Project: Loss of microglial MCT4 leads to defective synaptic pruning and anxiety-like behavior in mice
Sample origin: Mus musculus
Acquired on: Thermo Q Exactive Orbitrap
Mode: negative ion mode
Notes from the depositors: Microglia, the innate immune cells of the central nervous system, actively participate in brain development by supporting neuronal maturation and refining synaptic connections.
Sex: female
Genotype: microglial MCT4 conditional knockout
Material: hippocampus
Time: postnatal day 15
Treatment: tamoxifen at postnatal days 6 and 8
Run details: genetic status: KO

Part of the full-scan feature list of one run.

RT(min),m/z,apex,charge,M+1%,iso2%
1.49,224.922,4.5e3,-,-,-
1.50,94.976,4.5e3,-,-,-
1.50,100.932,4.4e3,-,-,-
1.51,312.095,5.0e3,-,-,-
1.52,229.929,2.3e4,-,-,-
1.52,116.053,4.3e3,-,-,-
1.53,100.998,7.1e4,-,-,-
1.53,99.990,1.2e4,-,-,-
1.53,225.920,6.0e3,-,-,-
1.54,166.931,8.5e3,-,-,-
1.54,215.009,6.3e3,-,-,-
1.55,295.925,8.2e3,-,-,-
1.55,94.003,5.7e3,-,-,-
1.55,276.878,4.6e3,-,-,-
1.56,169.918,4.3e3,-,-,-
1.56,374.992,3.7e3,-,-,-
1.56,170.905,1.7e4,-,-,-
1.56,239.899,1.0e4,-,-,-
1.56,187.918,7.6e3,-,-,-
1.56,227.201,5.0e3,-,-,-
1.56,202.029,4.2e3,-,-,-
1.57,193.962,5.5e4,-,-,-
1.57,210.921,5.2e4,-,-,-
1.57,168.910,4.7e4,-,-,-
1.57,135.956,4.0e4,-,-,-
1.57,162.967,3.5e4,-,-,-
1.57,215.913,2.5e4,-,-,-
1.57,212.916,2.1e4,-,-,-
1.57,258.922,1.6e4,-,-,-
1.57,281.910,1.1e4,-,-,-
1.57,248.924,9.9e3,-,-,-
1.57,162.917,9.6e3,-,-,-
1.57,106.917,8.9e3,-,-,-
1.57,154.904,7.1e3,-,-,-
1.57,288.899,7.0e3,-,-,-
1.57,246.887,7.0e3,-,-,-
1.57,252.917,6.7e3,-,-,-
1.57,298.885,5.5e3,-,-,-
1.57,146.996,5.1e3,-,-,-
1.57,126.055,4.9e3,-,-,-
1.57,301.878,4.7e3,-,-,-
1.57,213.185,4.2e3,-,-,-
1.57,218.982,4.0e3,-,-,-
1.57,156.004,3.4e3,-,-,-
1.58,171.923,6.3e3,-,-,-
1.58,141.066,4.5e3,-,-,-
1.58,196.957,3.6e3,-,-,-
1.59,275.881,5.4e3,-,-,-
1.59,160.060,4.4e3,-,-,-
1.59,83.021,4.1e3,-,-,-
1.59,138.018,3.6e3,-,-,-
1.60,102.018,1.6e4,-,-,-
1.60,176.933,1.1e4,-,-,-
1.60,164.913,4.8e3,-,-,-
1.61,274.883,9.1e3,-,-,-
1.61,300.880,7.0e3,-,-,-
1.61,294.928,6.5e3,-,-,-
1.61,134.922,5.6e3,-,-,-
1.61,264.893,5.4e3,-,-,-
1.61,202.996,4.9e3,-,-,-
1.61,188.962,4.5e3,-,-,-
1.61,271.888,4.2e3,-,-,-
1.61,126.018,3.8e3,-,-,-
1.62,314.896,5.1e3,-,-,-
1.62,244.982,4.9e3,-,-,-
1.62,224.938,3.4e4,-,-,-
1.62,198.900,1.7e4,-,-,-
1.62,150.953,1.2e4,-,-,-
1.62,91.002,1.0e4,-,-,-
1.62,154.910,1.0e4,-,-,-
1.62,266.897,9.1e3,-,-,-
1.62,299.883,8.8e3,-,-,-
1.62,136.954,6.9e3,-,-,-
1.62,188.980,5.4e3,-,-,-
1.62,278.908,4.4e3,-,-,-
1.62,141.984,4.3e3,-,-,-
1.63,103.013,1.0e5,-,-,-
1.63,192.964,7.2e4,-,-,-
1.63,132.943,4.4e4,-,-,-
1.63,196.905,4.1e4,-,-,-
1.63,118.927,3.9e4,-,-,-
1.63,256.927,3.2e4,-,-,-
1.63,152.915,2.6e4,-,-,-
1.63,121.941,2.4e4,-,-,-
1.63,179.946,2.3e4,-,-,-
1.63,194.960,2.1e4,-,-,-
1.63,120.922,1.9e4,-,-,-
1.63,134.938,1.7e4,-,-,-
1.63,208.949,1.0e4,-,-,-
1.63,280.912,1.0e4,-,-,-
1.63,189.979,8.9e3,-,-,-
1.63,237.971,8.8e3,-,-,-
1.63,158.126,8.5e3,-,-,-
1.63,137.936,7.8e3,-,-,-
1.63,238.901,7.2e3,-,-,-
1.63,313.899,6.0e3,-,-,-
1.63,260.952,6.0e3,-,-,-
1.63,306.946,5.4e3,-,-,-
1.63,282.908,5.0e3,-,-,-
1.63,338.931,4.6e3,-,-,-
